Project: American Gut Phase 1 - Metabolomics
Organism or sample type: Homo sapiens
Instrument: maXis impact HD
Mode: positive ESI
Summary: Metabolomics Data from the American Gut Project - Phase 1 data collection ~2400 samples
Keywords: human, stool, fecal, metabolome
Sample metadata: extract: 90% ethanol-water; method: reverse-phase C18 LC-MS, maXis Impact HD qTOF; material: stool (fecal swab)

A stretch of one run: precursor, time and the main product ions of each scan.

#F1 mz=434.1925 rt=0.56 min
125.1032	5
127.0888	12
138.1192	5
169.0960	13
170.0996	5
229.0556	5
235.0618	5
244.1077	4
271.0408	5
279.1577	4
308.1229	5
375.1612	4
432.2472	5
434.1913	100

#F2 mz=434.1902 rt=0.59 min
121.9959	3
169.0980	12
201.0704	7
218.0294	3
218.0930	4
225.0091	3
235.0553	8
257.1664	4
297.9661	3
314.0194	3
368.1524	3
369.0526	3
392.1842	4
434.1880	100

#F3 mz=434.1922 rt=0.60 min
112.0441	2
127.0865	2
145.1562	2
158.0717	3
169.0966	6
201.0654	3
210.0735	2
212.0861	2
306.1428	2
389.0817	2
392.1778	4
405.1913	2
432.1126	2
434.1895	100

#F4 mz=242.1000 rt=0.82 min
83.0576	7
112.0354	11
122.0466	7
129.0470	9
129.1058	6
152.0919	8
168.9007	5
197.1302	15
237.0586	8
242.1029	100

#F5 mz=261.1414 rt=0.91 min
86.0979	22
87.1010	9
102.0525	14
132.1092	11
141.0738	9
197.1286	52
198.1319	12
214.8982	9
224.0856	9
225.1219	11
242.1484	11
243.1111	16
243.1366	100
244.1388	41

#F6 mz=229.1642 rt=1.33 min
86.0954	100
111.0541	14
134.1023	8
136.0815	19
148.9878	14
186.9562	10
202.2211	7
207.0186	10
211.0609	11
221.1361	11

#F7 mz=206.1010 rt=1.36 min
116.0628	5
127.0534	5
130.0689	4
142.0239	5
143.0750	10
144.0810	11
146.0604	40
155.0613	5
159.0923	19
167.0243	5
170.0601	25
171.0592	5
188.0715	100
189.0754	18

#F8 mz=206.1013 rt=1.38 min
118.0658	8
132.0826	5
143.0726	4
144.0792	13
146.0600	33
170.0592	4
188.0712	100
189.0740	6

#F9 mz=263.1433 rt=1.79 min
86.0946	6
261.1312	100

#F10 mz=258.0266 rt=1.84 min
89.0590	17
90.0637	10
97.0787	5
114.0388	4
133.0856	29
134.0907	11
142.0333	5
148.0527	4
177.1061	6
178.1173	11
196.1357	5
239.1496	100
240.1520	53
241.1533	7

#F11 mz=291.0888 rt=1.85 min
136.9321	7
159.0835	15
169.0366	8
177.0259	7
179.0722	8
188.0255	11
231.1195	6
233.0617	8
247.0667	6
247.0899	8
251.2702	7
265.0741	8
282.0247	8
289.0916	100

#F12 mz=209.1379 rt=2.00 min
133.0641	23
135.0940	18
140.9864	29
144.0455	28
146.0603	19
162.0339	22
162.0514	19
168.0691	96
169.1173	17
183.0900	100
192.0655	28
196.0655	58
209.1405	21

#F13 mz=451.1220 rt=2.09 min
216.0296	4
237.0101	4
256.0118	6
266.9585	6
283.1249	7
309.1248	4
313.0903	6
331.1714	14
333.1756	5
359.2496	9
382.1432	7
406.9776	4
449.2414	9
451.1237	100

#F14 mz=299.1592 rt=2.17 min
89.0598	26
103.0386	4
133.0858	22
177.1129	13
283.1756	100
284.1790	7

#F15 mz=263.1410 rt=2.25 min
104.0519	9
112.0464	8
113.0595	6
116.0692	85
117.0589	6
120.0805	100
129.1043	11
166.0428	8
167.0912	8
170.0622	7
220.2432	6
226.0610	9
245.1179	7
255.7792	9

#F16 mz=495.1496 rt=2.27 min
136.0726	3
239.0908	3
298.1761	2
310.0299	2
327.1407	2
347.1783	2
375.1980	8
393.2130	3
402.2675	2
418.1267	2
427.0610	2
479.2158	3
492.1346	2
495.1494	100

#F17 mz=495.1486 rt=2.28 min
166.0513	1
209.1357	1
215.0979	1
268.0962	1
327.1346	2
357.1743	1
375.1995	11
391.1916	2
393.2155	1
394.2113	1
399.6561	1
415.1899	1
470.1525	1
495.1486	100

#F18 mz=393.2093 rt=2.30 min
83.0575	9
86.0991	17
104.0544	7
114.0731	16
116.0690	8
117.0756	8
120.0812	14
121.0789	7
143.0436	7
165.0536	11
214.0786	10
357.1515	7
391.2245	9
393.2103	100

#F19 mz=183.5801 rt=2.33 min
119.0017	8
126.0430	11
137.1249	7
139.0521	44
140.0554	10
148.0562	41
151.0542	6
160.9655	5
161.0119	7
161.0655	100
161.1829	6
163.0285	10
164.0339	11
181.0403	11

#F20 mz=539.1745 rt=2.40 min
133.0402	3
142.9404	3
213.1289	2
239.0871	2
310.1728	4
371.1798	3
383.3868	2
419.2276	19
420.2202	3
437.2419	5
439.2481	3
459.2180	3
515.4824	2
539.1736	100

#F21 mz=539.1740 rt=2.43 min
172.0967	3
173.0542	3
243.0886	4
247.1089	5
377.1475	5
378.1503	5
419.2312	12
420.2299	7
423.2116	4
439.2573	4
454.2055	3
471.1771	3
507.4874	3
539.1743	100

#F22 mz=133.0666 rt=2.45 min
86.0973	30
105.0345	8
105.0735	8
123.0242	8
133.0640	100

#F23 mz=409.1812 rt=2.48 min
349.1811	15
407.1874	100
409.1820	92

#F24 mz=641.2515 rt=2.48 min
89.0596	15
133.0858	16
156.0113	12
177.1139	9
271.0314	7
371.2272	100
372.2321	12

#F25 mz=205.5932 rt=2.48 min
126.0469	18
137.0149	10
137.1359	5
139.0528	32
145.0168	20
148.0508	6
161.0643	100
163.0302	41
177.7846	5
181.0364	15
183.0782	81
184.0834	20
189.0443	10
189.9917	8

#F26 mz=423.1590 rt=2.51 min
363.1629	16
421.1679	100
423.1616	13

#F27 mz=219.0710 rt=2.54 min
121.0505	10
126.0429	8
139.0507	21
146.0438	14
150.0680	7
155.0470	47
161.0641	37
168.0536	42
169.0580	11
181.0620	8
188.0928	9
190.0672	67
195.0431	8
219.0709	100

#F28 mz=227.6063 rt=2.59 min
101.0605	6
139.0533	15
145.0190	15
161.0647	69
163.0280	36
174.0721	7
181.0403	16
183.0788	54
189.0435	24
196.0869	8
205.0908	100
206.0902	6
207.0550	50
225.0654	8

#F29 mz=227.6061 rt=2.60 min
126.0428	8
139.0526	19
145.0163	11
148.0579	7
161.0651	43
163.0308	21
174.0750	15
181.0378	30
183.0780	50
184.0882	6
189.0465	16
205.0918	100
207.0564	30
225.0599	7

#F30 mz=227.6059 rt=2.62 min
131.0851	9
139.0516	10
143.0033	9
145.0184	7
161.0645	29
163.0289	45
181.0407	13
183.0796	51
184.0825	7
189.0434	30
205.0910	100
206.0886	7
207.0553	35
209.1190	14

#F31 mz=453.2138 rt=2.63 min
393.2096	11
451.2155	100
453.2164	7

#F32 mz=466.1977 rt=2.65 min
349.1834	18
407.1892	78
408.1938	12
466.1977	100

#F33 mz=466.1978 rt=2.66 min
349.1828	19
407.1892	82
408.1940	10
409.1923	3
466.1986	100

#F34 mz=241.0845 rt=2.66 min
151.9145	5
154.0255	4
154.0615	5
161.0639	16
168.0547	14
174.0730	8
181.0598	15
183.0822	15
190.0683	13
203.0773	19
212.0783	11
213.0808	5
218.0806	10
241.0834	100

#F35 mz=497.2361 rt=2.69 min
207.1086	1
249.0661	1
253.1419	2
276.1257	1
286.1116	1
301.1535	1
388.2069	1
466.2621	1
480.8460	1
494.2194	1
495.2215	1
495.2673	2
495.2946	2
497.2356	100

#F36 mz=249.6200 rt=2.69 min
139.0528	18
145.0179	10
161.0656	26
163.0291	23
174.0721	13
181.0387	11
183.0777	21
189.0453	17
196.0871	13
205.0903	35
207.0535	47
227.1050	100
228.1086	8
233.0693	32

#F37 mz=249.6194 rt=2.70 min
139.0505	8
145.0164	10
161.0659	36
163.0282	22
181.0380	17
183.0789	26
189.0428	16
205.0901	31
207.0551	40
218.0999	6
225.0660	8
227.1046	100
228.1058	6
233.0707	31

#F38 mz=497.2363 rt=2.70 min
437.2399	10
495.2422	100
497.2346	94

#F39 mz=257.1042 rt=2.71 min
138.0315	27
145.0178	25
147.0421	33
155.0465	25
160.0512	16
161.0648	28
182.0620	21
205.0907	17
219.0298	10
223.0250	14
234.1007	16
235.0894	23
249.0446	12
257.1032	100

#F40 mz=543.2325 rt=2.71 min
207.0558	11
233.0770	5
251.0821	6
277.0965	7
321.1188	6
453.1922	4
497.2288	100
498.2265	16
499.2261	5
541.2946	6

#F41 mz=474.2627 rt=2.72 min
89.0600	35
103.0393	5
133.0862	40
177.1123	20
221.1384	6
459.2804	100
460.2846	15

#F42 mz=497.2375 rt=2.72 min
437.2360	12
495.2411	100
497.2389	11

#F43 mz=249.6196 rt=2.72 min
89.0589	12
139.0536	10
154.0029	11
161.0657	46
163.0285	31
174.0748	24
181.0382	16
183.0791	67
189.0435	51
205.0911	61
207.0538	25
225.0629	13
227.1053	100
233.0690	26

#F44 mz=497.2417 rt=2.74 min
437.2360	11
495.2412	100
497.2428	8

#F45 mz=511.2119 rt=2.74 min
393.2100	5
451.2165	14
509.2197	100
511.2132	9

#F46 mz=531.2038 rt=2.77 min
89.0594	9
146.0733	3
165.0499	4
207.1357	3
329.2109	3
473.1985	17
474.1992	6
503.3065	4
514.2925	3
517.3129	3
527.2901	9
528.3012	55
529.2951	15
531.2034	100

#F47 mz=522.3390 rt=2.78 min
89.0600	47
133.0863	49
177.1125	24
221.1385	9
265.1645	4
503.3069	100
504.3100	23
505.3125	5
520.3331	89
522.3391	5

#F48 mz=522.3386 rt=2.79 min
89.0599	44
133.0862	48
177.1125	23
221.1386	9
265.1652	4
503.3069	100
504.3092	24
505.3122	5
520.3329	91
522.3388	5

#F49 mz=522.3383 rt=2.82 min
89.0601	42
133.0862	44
177.1127	22
221.1387	7
503.3067	100
504.3100	22
505.3119	5
520.3329	93
522.3387	5

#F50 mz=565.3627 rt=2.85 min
87.0441	4
89.0601	64
133.0863	66
134.0895	4
177.1127	26
221.1385	7
547.3329	100
548.3365	26
549.3385	6
565.3626	41

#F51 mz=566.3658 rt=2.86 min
89.0600	30
133.0862	32
177.1127	15
221.1386	6
547.3330	70
548.3356	18
549.3385	5
564.3596	100
566.3647	7

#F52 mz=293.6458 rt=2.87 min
89.0599	16
161.0643	16
163.0279	24
183.0775	13
189.0436	24
196.0861	19
207.0559	38
218.1009	26
233.0710	36
240.1109	18
249.1200	23
251.0811	55
271.1318	100
277.0975	30

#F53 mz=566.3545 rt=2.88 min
89.0600	41
133.0861	40
177.1126	17
221.1384	5
547.3325	70
548.3360	18
549.3386	4
564.3594	100

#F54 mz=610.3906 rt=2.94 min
89.0600	25
133.0862	28
177.1125	13
221.1391	4
591.3586	51
592.3621	15
608.3857	100
610.3908	8

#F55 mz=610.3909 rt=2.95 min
89.0599	24
133.0863	27
177.1122	12
221.1388	4
591.3589	50
592.3619	14
608.3856	100
610.3904	7

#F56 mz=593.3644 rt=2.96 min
87.0443	5
89.0598	48
103.0392	5
131.0706	4
133.0861	66
175.0970	5
177.1122	38
221.1383	15
265.1642	8
309.1912	5
353.2174	5
397.2421	5
591.3584	100
593.3637	7

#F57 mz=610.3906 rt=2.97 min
89.0599	20
133.0861	22
177.1123	11
591.3585	45
592.3619	13
608.3857	100
610.3907	7

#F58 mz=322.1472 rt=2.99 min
89.0597	5
103.0391	6
120.0805	6
159.0516	6
164.0708	15
168.0533	6
183.0786	10
207.0549	8
227.1110	8
229.0602	6
241.1296	6
249.1173	9
293.1424	7
322.1451	100

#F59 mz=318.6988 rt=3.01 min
80.0548	17
87.0437	5
89.0600	100
102.0683	19
124.0809	22
133.0862	80
146.0941	8
155.0995	21
168.1077	5
177.1124	34
199.1275	6
221.1388	9

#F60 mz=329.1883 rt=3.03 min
89.0596	100
90.0646	9
102.0685	8
131.0736	6
133.0854	55
134.0885	6
144.0781	30
146.0955	7
155.1023	6
166.0917	58
177.1113	17
178.1156	10
188.1031	19
221.1367	9

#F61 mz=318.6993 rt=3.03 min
80.0544	25
89.0597	100
90.0628	4
102.0676	23
111.0734	6
124.0809	22
133.0863	94
134.0904	5
146.0941	8
155.0996	23
168.1086	5
177.1131	45
199.1286	4
221.1382	8

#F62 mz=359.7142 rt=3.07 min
89.0597	100
133.0860	72
144.0773	36
155.1004	10
166.0915	47
177.1126	42
188.1028	32
207.0538	11
210.1155	24
221.1400	12
232.1303	11
340.7116	17
351.2018	35
351.7024	16

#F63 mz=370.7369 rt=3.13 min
80.0545	9
89.0598	100
102.0680	12
124.0809	14
133.0858	91
134.0895	7
146.0943	7
155.0993	27
177.1128	69
199.1256	25
221.1390	29
243.1524	12
265.1662	8
362.2253	19

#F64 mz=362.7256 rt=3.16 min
80.0547	11
87.0446	4
89.0600	100
102.0678	19
111.0753	7
124.0808	17
133.0859	86
134.0864	6
146.0953	11
155.1004	22
177.1122	47
199.1272	9
221.1411	9
265.1681	4

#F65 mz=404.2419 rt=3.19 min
89.0600	100
133.0857	82
144.0777	39
166.0901	61
177.1126	54
188.1038	45
210.1169	34
221.1374	17
232.1305	23
254.1440	14
384.7395	24
385.2431	11
395.2267	50
395.7285	24

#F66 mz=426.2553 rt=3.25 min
89.0600	100
133.0860	81
134.0904	13
144.0780	24
166.0898	28
177.1136	35
188.1031	31
210.1184	23
221.1392	14
232.1313	15
254.1431	12
406.7513	21
417.2438	39
417.7445	18

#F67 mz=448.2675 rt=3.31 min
89.0596	93
133.0858	100
144.0780	14
166.0917	31
177.1126	55
188.1044	24
210.1203	17
221.1396	21
232.1311	27
254.1436	18
265.1653	14
428.2641	16
428.7647	17
439.2532	48

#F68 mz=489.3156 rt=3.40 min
89.0598	92
133.0855	100
177.1129	48
199.1246	16
221.1384	28
232.1307	23
243.1503	17
265.1656	15
349.1378	13
472.2863	25
472.7880	21
480.8038	41
481.3069	38
483.2806	35

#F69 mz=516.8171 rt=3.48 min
87.0466	20
89.0596	78
102.0680	28
107.0680	12
124.0818	31
133.0857	100
155.1012	24
177.1117	60
199.1260	30
221.1389	42
222.1417	12
243.1487	24
265.1688	20
309.1897	16

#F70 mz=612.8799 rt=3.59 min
89.0591	66
133.0852	100
144.0773	11
166.0898	18
177.1117	43
199.1270	10
221.1384	42
230.1498	11
232.1271	9
243.1552	15
254.1445	10
265.1656	9
611.3286	26
612.8817	30

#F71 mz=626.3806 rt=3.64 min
89.0595	38
133.0857	53
155.0996	13
177.1131	46
199.1295	10
221.1402	12
243.1565	10
246.9187	8
265.1658	16
541.0161	8
615.3527	7
623.0304	100
623.8750	11
624.0333	26

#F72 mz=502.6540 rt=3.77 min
87.0463	11
89.0600	100
102.0689	21
103.0356	11
117.0934	12
124.0806	31
133.0859	78
146.0946	13
155.0988	24
175.0985	23
177.1119	88
199.1277	35
221.1443	21
243.1534	19

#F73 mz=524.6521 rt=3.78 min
89.0598	85
102.0705	21
133.0853	100
134.0898	13
144.0770	17
155.1013	22
166.0897	29
177.1127	64
188.1015	21
199.1268	24
210.1185	14
221.1401	42
232.1304	31
265.1642	14

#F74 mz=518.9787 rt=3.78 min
80.0558	9
89.0599	85
102.0688	18
133.0859	100
134.0902	11
155.0988	13
177.1118	69
188.1032	14
190.1187	9
199.1252	21
221.1385	20
243.1587	20
254.1481	15
265.1668	13

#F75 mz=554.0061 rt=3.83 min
89.0603	55
102.0698	19
124.0824	24
133.0852	100
146.0937	14
155.1001	33
166.0900	20
177.1118	65
199.1281	40
215.1307	21
221.1394	24
232.1309	22
254.1456	25
265.1631	15

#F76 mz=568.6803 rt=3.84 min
89.0597	77
124.0808	29
133.0851	100
144.0791	21
146.0936	19
155.0983	14
177.1134	44
210.1190	21
221.1428	33
285.8527	14
555.6741	15
561.3529	13
563.0068	13
564.6575	18

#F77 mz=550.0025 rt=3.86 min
78.9783	8
87.0456	13
89.0597	99
102.0676	14
124.0816	18
133.0862	100
146.0928	16
155.0991	34
168.1082	11
177.1118	40
212.1333	8
221.1396	30
232.1327	8
243.1572	16

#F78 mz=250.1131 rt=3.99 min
117.0630	3
134.0450	18
145.0997	3
154.1313	3
165.0249	3
167.0271	4
173.0038	3
181.0239	4
182.0502	62
183.0515	11
210.8978	4
223.1131	4
224.0741	5
250.1126	100

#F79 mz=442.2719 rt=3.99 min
89.0595	6
128.0661	14
142.0252	100
143.0247	7
156.1058	14
213.1630	8
233.1731	5
268.0976	6
271.2062	23
284.1398	6
322.1908	7
409.2606	7
426.3080	7
428.3144	90

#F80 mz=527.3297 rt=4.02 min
80.0539	24
89.0593	69
102.0685	31
124.0820	28
133.0857	60
146.0947	38
155.0989	29
168.1054	50
175.0953	22
177.1120	100
199.1233	42
221.1384	50
229.1461	23
254.1465	28

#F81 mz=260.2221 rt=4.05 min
120.0660	13
154.9338	7
155.0312	7
155.9781	8
168.9641	7
183.0785	9
206.0454	8
215.9870	6
216.1301	6
224.0605	7
231.0501	7
231.1153	6
242.1936	6
260.2243	100

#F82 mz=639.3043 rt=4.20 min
155.1003	14
166.0907	16
169.0646	12
221.1516	13
301.1520	35
302.1565	27
311.1628	14
328.1409	15
401.1620	13
429.1664	100
430.1692	16
431.1798	19
548.9297	12
639.3070	64

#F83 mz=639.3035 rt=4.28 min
89.0598	19
124.0790	15
133.0872	31
155.1007	17
177.1113	27
257.1319	12
301.1536	60
328.1440	21
353.1621	11
371.1578	14
429.1634	56
431.1816	38
516.2345	45
639.3026	100

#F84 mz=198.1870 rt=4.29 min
132.9644	7
139.0055	6
151.0752	5
169.0733	4
179.0730	7
196.0818	3
198.1856	100

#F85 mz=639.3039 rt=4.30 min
89.0611	17
133.0862	21
164.1073	13
243.1483	15
257.1322	13
301.1581	44
328.1422	22
329.1465	24
429.1671	47
430.1720	24
431.1820	29
516.2361	28
517.2322	22
639.3058	100

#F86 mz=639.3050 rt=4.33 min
89.0600	24
134.0922	15
301.1555	78
302.1573	35
303.1321	15
328.1410	30
329.1516	32
355.1638	17
413.1598	22
429.1655	66
430.1660	17
431.1870	40
432.1768	21
639.3065	100

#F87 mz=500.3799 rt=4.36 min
105.0428	12
115.0746	13
117.0924	96
124.0818	26
166.1253	14
175.1333	32
233.1741	31
251.1956	12
410.2751	14
431.1921	12
466.2519	13
483.3515	100
484.3590	21
498.2645	16

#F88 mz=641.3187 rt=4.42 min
89.0587	33
102.0659	19
146.0947	27
166.0917	18
177.1140	23
188.1029	20
301.1567	39
429.1653	40
430.1606	27
431.1805	21
516.2355	100
517.2375	62
639.2977	56
641.3142	64

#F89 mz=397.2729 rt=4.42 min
80.0627	9
99.0854	11
125.0863	9
143.1035	7
167.0260	8
177.1284	7
201.1271	7
245.1866	7
292.9008	7
301.2513	10
307.1638	7
395.2317	7
395.2919	8
397.2704	100

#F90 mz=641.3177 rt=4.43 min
133.0862	26
175.0982	9
177.1150	15
187.1075	10
301.1536	35
303.1332	12
328.1355	11
355.1746	9
429.1627	26
431.1882	17
516.2364	100
517.2390	30
518.2399	13
639.2952	48

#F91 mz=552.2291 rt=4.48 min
133.0835	14
177.1189	13
357.2752	8
395.2227	14
413.2351	48
414.2435	19
431.2535	22
439.2630	8
511.2120	22
529.2149	100
530.2193	28
538.7890	9
546.6715	8
547.2270	29
